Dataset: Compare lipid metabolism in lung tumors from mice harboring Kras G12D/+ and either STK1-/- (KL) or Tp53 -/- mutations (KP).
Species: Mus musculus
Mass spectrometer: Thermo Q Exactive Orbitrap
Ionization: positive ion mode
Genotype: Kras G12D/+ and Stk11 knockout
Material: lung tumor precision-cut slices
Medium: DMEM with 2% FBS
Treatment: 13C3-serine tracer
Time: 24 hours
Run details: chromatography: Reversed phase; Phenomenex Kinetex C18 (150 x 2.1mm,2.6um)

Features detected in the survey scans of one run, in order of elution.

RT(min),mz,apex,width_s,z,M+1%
16.11,690.603,1.1e6,6,1,57
16.13,749.548,1.5e6,7,1,59
16.13,671.503,6.9e5,16,1,55
16.14,981.868,2.9e6,79,-,-
16.14,837.738,2.7e6,12,-,-
16.14,933.732,1.4e6,16,1,59
16.14,979.844,1.5e6,37,-,-
16.14,994.331,8.1e5,7,1,75
16.14,961.769,7.9e5,8,-,-
16.16,839.780,9.4e5,24,-,-
16.16,910.750,8.8e5,10,1,69
16.17,836.808,3.0e6,25,-,-
16.18,836.735,4.6e6,11,-,-
16.18,958.823,1.5e6,22,1,66
16.18,1445.022,8.9e5,18,-,-
16.19,980.865,4.2e6,84,-,-
16.19,914.800,9.8e5,15,-,-
16.19,802.700,8.4e5,7,-,-
16.19,935.882,6.8e5,27,-,-
16.21,907.834,4.5e6,44,-,-
16.21,812.734,1.3e6,9,1,58
16.21,838.740,7.8e5,11,-,-
16.21,982.872,1.1e6,84,-,-
16.22,888.766,2.1e6,17,-,-
16.22,801.697,1.1e6,9,-,-
16.25,889.770,1.4e6,14,-,-
16.28,700.658,2.5e6,7,1,51
16.28,909.786,8.4e5,33,-,-
16.28,622.650,3.7e6,7,1,42
16.28,913.795,1.7e6,20,-,-
16.28,907.814,1.6e6,20,-,-
16.29,553.498,1.8e6,6,1,35
16.29,860.736,1.0e6,12,-,-
16.29,1427.996,7.4e5,19,-,-
16.30,570.524,4.4e6,7,1,42
16.30,1001.827,1.4e6,41,1,78
16.31,716.618,7.0e5,7,-,-
16.32,658.647,8.5e5,7,1,48
16.32,1446.027,7.1e5,17,-,-
16.33,850.750,2.3e6,7,1,48
16.34,913.835,5.6e6,21,-,-
16.34,919.856,7.0e5,13,-,-
16.34,933.811,6.8e5,37,-,-
16.34,915.841,3.7e6,19,1,49
16.34,923.727,2.1e6,17,-,-
16.34,909.823,1.7e6,10,-,-
16.34,931.807,1.5e6,17,-,-
16.34,998.818,1.4e6,30,-,-
16.34,955.764,8.4e5,12,-,-
16.34,909.760,7.8e5,18,-,-
16.34,1428.999,7.1e5,16,-,-
16.35,962.781,7.6e5,12,1,88
16.35,1003.833,7.1e5,19,1,53
16.35,972.743,7.0e5,14,1,53
16.37,910.822,6.3e6,32,-,-
16.37,914.838,3.0e6,20,-,-
16.38,911.828,6.7e6,27,1,63
16.38,956.767,2.3e6,20,1,67
16.38,917.849,2.0e6,17,-,-
16.38,746.665,8.6e5,7,-,-
16.40,577.519,1.5e6,73,1,38
16.40,999.821,1.1e6,25,1,62
16.41,950.808,8.1e6,20,-,-
16.41,907.754,6.7e6,24,1,34
16.41,874.727,4.7e6,13,1,53
16.41,922.725,3.4e6,24,-,-
16.41,611.597,1.6e6,7,1,33
16.41,537.524,1.6e6,30,1,42
16.41,943.817,1.4e6,21,-,-
16.41,593.587,1.2e6,6,1,45
16.41,958.771,8.0e5,17,-,-
16.41,918.853,7.7e5,18,-,-
16.41,924.730,6.8e5,18,-,-
16.41,838.751,2.0e6,8,1,51
16.41,589.517,1.5e6,9,1,43
16.41,954.759,1.2e6,19,-,-
16.41,915.780,8.5e5,34,1,77
16.41,722.629,7.0e5,16,-,-
16.42,932.808,1.3e6,34,-,-
16.43,944.819,8.7e5,21,1,50
16.43,941.809,8.5e5,17,1,75
16.44,904.744,5.1e6,27,-,-
16.44,861.799,1.4e6,17,-,-
16.44,940.809,8.9e5,23,-,-
16.48,980.766,1.4e6,16,-,-
16.48,860.796,2.0e6,18,-,-
16.49,1471.039,1.3e6,12,-,-
16.49,1454.012,1.0e6,12,-,-
16.49,928.796,7.9e5,13,-,-
16.50,862.750,3.5e6,13,1,70
16.50,919.715,2.3e6,25,1,73
16.50,905.747,2.2e6,25,-,-
16.50,601.519,1.6e6,20,1,46
16.50,913.766,1.6e6,40,-,-
16.50,981.769,8.4e5,17,1,37
16.50,580.529,7.7e5,27,1,45
16.51,977.756,2.1e6,16,1,67
16.52,1472.042,1.1e6,13,-,-
16.52,689.569,6.9e5,6,1,47
16.53,1455.015,9.1e5,12,-,-
16.56,977.816,3.4e6,16,-,-
16.56,952.833,1.7e6,45,-,-
16.56,872.735,7.4e5,6,1,49
16.57,1128.316,3.1e6,8,1,102
16.57,864.802,2.0e6,26,1,60
16.57,670.635,1.6e6,8,1,51
16.57,829.692,1.3e6,7,1,66
16.57,938.782,1.1e6,14,-,-
16.58,635.597,2.2e6,8,1,36
16.58,867.812,2.2e6,26,1,54
16.58,841.768,1.4e6,27,-,-
16.59,747.684,1.9e6,18,-,-
16.62,529.498,7.8e6,7,1,37
16.62,746.681,2.8e6,23,-,-
16.62,900.744,1.3e6,19,-,-
16.62,551.480,9.4e5,6,-,-
16.62,546.525,8.3e6,7,1,35
16.63,957.801,1.1e6,15,-,-
16.63,967.819,7.1e5,7,1,66
16.64,734.630,9.4e5,9,1,52
16.64,930.792,9.3e5,15,-,-
16.65,844.682,1.7e6,8,1,65
16.65,814.447,1.3e6,7,1,36
16.65,909.857,1.1e6,31,1,65
16.66,959.746,1.0e6,18,-,-
16.66,843.808,8.0e5,16,1,43
16.68,956.797,2.2e6,19,-,-
16.68,811.498,1.4e6,3,-,-
16.69,696.650,3.8e6,16,1,50
16.69,611.597,3.1e6,7,1,36
16.69,633.579,1.1e6,8,-,-
16.69,740.619,9.9e5,8,1,45
16.69,850.752,7.1e5,8,-,-
16.69,841.802,4.0e6,17,1,59
16.69,628.624,3.9e6,7,1,45
16.69,593.587,3.4e6,7,1,40
16.69,785.649,2.8e6,9,-,-
16.72,661.613,2.9e6,9,1,46
16.72,840.766,1.9e6,17,-,-
16.72,841.729,8.5e5,8,1,64
16.72,701.606,8.0e5,10,-,-
16.73,784.645,5.3e6,9,-,-
16.73,774.733,9.6e5,8,1,51
16.73,786.651,9.3e5,7,-,-
16.75,885.730,2.9e6,19,-,-
16.76,680.692,7.8e6,8,-,-
16.76,711.633,5.1e6,15,-,-
16.76,883.785,4.8e6,20,1,45
16.76,829.728,2.1e6,24,-,-
16.76,725.694,1.1e6,18,1,61
16.76,914.781,1.1e6,15,-,-
16.76,938.849,7.0e5,18,-,-
16.76,681.695,7.8e6,7,-,-
16.76,509.493,8.8e5,21,-,-
16.76,704.680,7.0e5,7,1,55
16.77,715.585,7.1e5,13,1,57
16.77,888.740,7.0e5,17,-,-
16.78,535.508,1.6e6,24,-,-
16.78,684.705,1.5e6,8,1,21
16.78,835.716,1.2e6,16,1,53
16.78,885.792,7.9e5,16,-,-
16.79,881.808,2.8e6,28,-,-
16.79,712.636,1.2e6,15,1,20
16.79,894.852,9.2e5,24,-,-
16.79,643.622,8.4e5,15,-,-
16.79,869.722,7.5e5,18,-,-
16.79,1272.159,7.0e5,13,-,-
16.79,838.751,6.9e5,13,-,-
16.79,885.760,6.9e5,24,-,-
16.80,939.852,8.3e5,40,1,63
16.81,886.732,1.8e6,18,-,-
16.81,1267.204,7.6e5,13,1,105
16.82,830.760,8.7e6,20,1,57
16.82,647.574,3.5e6,21,-,-
16.82,864.768,3.0e6,23,1,64
16.82,642.618,1.8e6,17,-,-
16.82,830.732,1.2e6,17,-,-
16.82,934.773,9.4e5,21,-,-
16.82,604.529,8.3e5,21,-,-
16.82,1273.162,7.3e5,10,1,50
16.83,891.842,4.7e6,23,-,-
16.85,654.639,1.4e6,9,1,44
16.86,883.815,2.6e6,25,1,87
16.86,892.846,2.1e6,23,-,-
16.86,919.818,1.3e6,25,-,-
16.87,889.835,6.8e6,25,-,-
16.87,954.848,4.8e6,39,-,-
16.87,885.823,4.3e6,23,1,89
16.87,522.525,2.6e6,8,1,44
16.87,648.577,1.7e6,20,-,-
16.87,660.614,8.3e5,115,-,-
16.87,619.602,8.3e5,7,1,32
16.88,883.754,7.3e6,21,1,32
16.88,835.795,3.8e6,30,-,-
16.88,505.498,1.5e6,8,1,52
16.88,812.734,1.3e6,9,1,83
16.88,572.540,1.2e6,11,1,45
16.88,637.613,7.8e5,10,1,54
16.88,578.512,6.8e5,21,-,-
16.89,898.725,2.7e6,23,1,57
16.89,893.849,2.0e6,25,-,-
16.89,882.812,1.6e6,24,-,-
16.89,887.829,6.0e6,24,1,68
16.89,890.838,3.5e6,21,-,-
16.89,895.715,2.4e6,23,1,62
16.89,1008.895,2.0e6,43,-,-
16.90,836.798,1.2e6,27,-,-
16.93,907.807,1.6e6,18,-,-
16.93,851.820,9.7e5,15,-,-
16.93,849.814,8.5e5,19,1,61
16.94,917.812,7.0e5,15,-,-
16.95,834.791,6.5e6,27,-,-
16.95,836.770,4.0e6,21,1,61
16.95,881.747,2.0e6,21,-,-
16.95,810.661,1.4e6,13,-,-
16.95,770.665,1.3e6,8,1,55
16.95,844.736,7.9e5,19,-,-
16.95,920.821,7.4e5,23,-,-
16.96,889.796,1.6e6,26,1,52
16.96,887.789,8.0e5,28,-,-
16.96,907.785,7.9e5,16,-,-
16.97,838.777,9.6e5,17,-,-
16.98,840.783,4.7e6,20,1,31
16.98,760.645,4.6e6,12,1,59
16.98,723.605,2.2e6,19,-,-
16.98,916.809,9.4e5,24,-,-
16.98,647.503,8.1e5,24,-,-
16.99,720.656,3.4e6,19,1,23
16.99,561.524,8.7e5,30,-,-
17.01,722.666,4.3e6,14,1,46
17.01,837.801,1.1e6,29,-,-
17.02,909.731,1.9e6,19,1,60
17.02,889.768,1.6e6,14,1,85
17.02,886.785,1.2e6,25,-,-
17.02,853.728,8.7e5,11,1,69
17.03,1009.899,1.4e6,49,-,-
17.04,888.765,2.7e6,13,-,-
17.04,893.721,7.8e5,10,1,56
17.05,724.608,1.2e6,19,1,33
17.06,906.782,3.5e6,23,-,-
17.06,687.629,1.7e6,14,1,45
17.06,834.719,8.8e5,10,-,-
17.06,891.784,8.6e5,29,-,-
17.09,840.765,2.4e6,7,1,65
17.09,727.621,7.5e5,13,-,-
17.11,642.603,7.6e5,14,-,-
17.11,915.804,6.8e5,15,-,-
17.14,741.600,9.1e5,12,-,-
17.15,742.634,2.2e6,8,-,-
17.15,698.629,1.1e6,15,1,41
17.16,974.817,4.3e6,31,-,-
17.16,979.833,2.5e6,22,1,44
17.16,910.786,2.4e6,23,1,59
17.16,1030.880,7.0e5,53,-,-
17.17,913.796,3.9e6,20,1,51
17.17,743.638,1.0e6,9,1,31
17.18,977.827,5.9e6,25,1,60
17.18,807.763,1.6e6,20,1,31
17.19,975.820,3.0e6,32,1,60
17.19,855.764,7.8e5,19,-,-
17.19,1000.824,7.3e5,21,-,-
17.20,1001.827,1.5e6,25,-,-
17.23,998.817,2.0e6,24,1,70
17.23,855.744,1.0e6,25,-,-
17.23,598.577,9.2e5,9,1,47
17.23,930.761,1.6e6,28,-,-
17.23,854.760,1.3e6,20,-,-
17.24,806.760,2.9e6,23,-,-
17.24,746.666,1.8e6,9,1,57
17.24,1002.828,8.4e5,19,1,44
17.25,926.808,7.4e6,51,-,-
17.25,948.743,8.0e5,19,-,-
17.26,838.750,1.6e6,15,1,57
17.26,748.528,1.0e6,13,-,-
17.27,680.655,2.1e6,8,-,-
17.27,933.770,1.6e6,29,-,-
17.28,663.629,6.8e5,9,1,53
17.30,932.767,2.9e6,49,-,-
17.30,681.659,9.1e5,9,-,-
17.30,786.661,2.3e6,16,-,-
17.30,914.781,1.2e6,15,-,-
17.30,961.899,8.5e5,41,-,-
17.30,931.764,7.1e5,23,-,-
17.31,929.758,2.6e6,38,-,-
17.31,888.820,7.4e5,23,1,20
17.34,1004.865,2.2e6,34,1,70
17.34,960.896,1.0e6,40,-,-
17.35,867.782,1.3e6,24,-,-
17.37,813.685,7.8e6,2,1,49
17.37,815.700,7.4e6,2,1,46
17.37,811.668,4.3e6,2,1,52
17.37,762.601,2.4e6,2,-,-
17.37,720.591,2.3e6,2,1,41
17.37,718.575,2.0e6,2,1,45
17.37,852.784,1.9e6,2,-,-
17.37,650.645,1.8e6,2,-,-
17.37,787.664,1.7e6,14,1,45
17.37,872.771,1.7e6,3,-,-
17.37,866.781,1.5e6,13,-,-
17.37,632.634,1.5e6,2,1,52
17.37,730.538,1.4e6,3,-,-
17.37,704.523,1.0e6,3,-,-
17.37,896.771,9.7e5,2,1,63
17.37,768.554,9.2e5,2,-,-
17.37,786.601,9.0e5,2,-,-
17.37,703.575,8.9e5,2,-,-
17.37,825.764,7.8e5,3,1,51
17.37,922.787,7.6e5,2,1,71
17.38,722.666,2.0e6,10,1,49
17.39,848.735,1.2e6,8,1,60
17.41,969.730,1.2e6,20,-,-
17.41,687.628,7.6e5,9,1,52
17.42,936.805,8.9e5,46,-,-
17.43,885.809,4.9e6,29,1,33
17.44,956.766,1.6e6,21,-,-
17.44,970.734,8.3e5,18,-,-
17.44,724.645,8.1e5,16,1,50
17.44,548.540,7.1e5,8,1,35
17.44,953.757,4.1e6,20,1,69
17.45,762.661,3.8e6,15,1,54
17.46,748.681,1.3e6,12,-,-
17.46,934.823,1.1e6,25,-,-
17.46,836.676,9.9e5,16,1,69
17.47,884.807,7.9e6,30,-,-
17.47,986.902,1.0e6,69,-,-
17.48,929.836,4.9e6,24,-,-
17.48,1425.393,1.2e6,14,-,-
17.48,957.769,9.2e5,19,-,-
17.49,940.870,7.2e5,30,1,67
17.51,863.826,1.3e6,29,-,-
17.51,724.528,1.6e6,13,1,44
17.51,1426.392,1.2e6,13,1,80
17.51,1424.392,8.3e5,14,-,-
17.52,984.896,4.0e6,66,1,72
17.52,1647.449,7.2e5,19,1,116
17.53,862.787,1.0e6,27,1,61
17.54,912.838,1.9e6,29,1,61
17.54,866.800,9.8e5,20,-,-
17.55,928.833,5.8e6,20,-,-
17.55,1006.880,1.2e6,25,-,-
17.56,935.804,1.4e6,38,-,-
17.57,953.834,1.4e6,7,-,-
17.58,1007.884,8.2e5,20,-,-
17.58,862.823,2.2e6,28,-,-
17.58,865.797,1.8e6,26,-,-
17.58,696.665,1.0e6,21,-,-
17.58,563.540,7.8e5,26,-,-
17.58,907.794,7.2e5,19,-,-
17.59,932.798,5.5e6,15,-,-
17.59,936.838,1.2e6,33,1,82
17.59,891.843,7.7e5,15,-,-
17.60,904.815,4.8e6,17,-,-
17.60,864.766,1.6e6,12,1,56
17.60,670.641,1.5e6,15,1,20
17.60,861.731,1.3e6,21,-,-
17.60,886.823,1.1e6,10,-,-
17.61,890.818,1.0e6,27,-,-
17.61,753.731,7.5e5,17,1,32
17.61,937.752,6.8e5,16,-,-
17.62,952.834,1.3e6,10,-,-
17.62,887.828,1.1e6,11,1,58
17.63,857.779,5.6e6,19,1,34
17.63,933.801,3.4e6,14,1,39
17.63,913.766,7.5e5,17,1,23
17.64,885.731,1.0e6,16,-,-
17.64,752.728,1.3e6,17,-,-
17.64,951.720,8.3e5,16,-,-
17.66,954.829,1.2e6,13,-,-
17.67,935.746,3.1e6,16,1,67
17.67,774.712,2.0e6,15,1,56
17.67,840.767,1.1e6,8,1,60
17.67,905.758,1.1e6,17,1,70
17.67,1319.235,9.2e5,11,1,101
17.67,908.768,9.1e5,16,1,61
17.67,675.596,8.8e5,16,-,-
17.67,862.733,8.2e5,19,1,32
17.71,1324.191,9.1e5,12,1,81
17.71,673.589,7.1e6,15,1,49
17.78,689.564,1.2e6,14,1,51
17.86,815.701,2.7e6,6,1,50
17.86,806.571,7.3e5,8,1,47
17.87,734.570,7.3e6,7,1,42
17.87,813.686,2.4e6,6,1,49
17.87,760.586,1.9e6,6,1,44
17.87,758.571,1.5e6,7,1,50
17.87,782.571,1.3e6,6,1,49
17.87,718.576,9.1e5,6,1,45
17.87,720.592,7.5e5,6,1,42
17.87,811.670,7.1e5,6,-,-
17.91,706.539,3.1e6,7,1,39
18.00,812.545,5.1e6,16,1,57
18.00,790.560,4.7e6,16,1,55
18.00,836.545,2.6e6,15,1,61
18.00,815.555,2.1e6,16,1,38
18.00,839.556,2.0e6,15,1,36
18.00,788.545,1.8e6,15,1,49
18.00,784.513,1.4e6,16,1,51
18.00,793.571,1.2e6,15,1,38
18.00,834.527,9.7e5,18,-,-
18.00,811.525,8.9e5,15,-,-
18.00,787.523,7.0e5,16,1,33
18.01,762.529,2.1e6,16,1,48
18.01,765.539,7.6e5,15,1,40
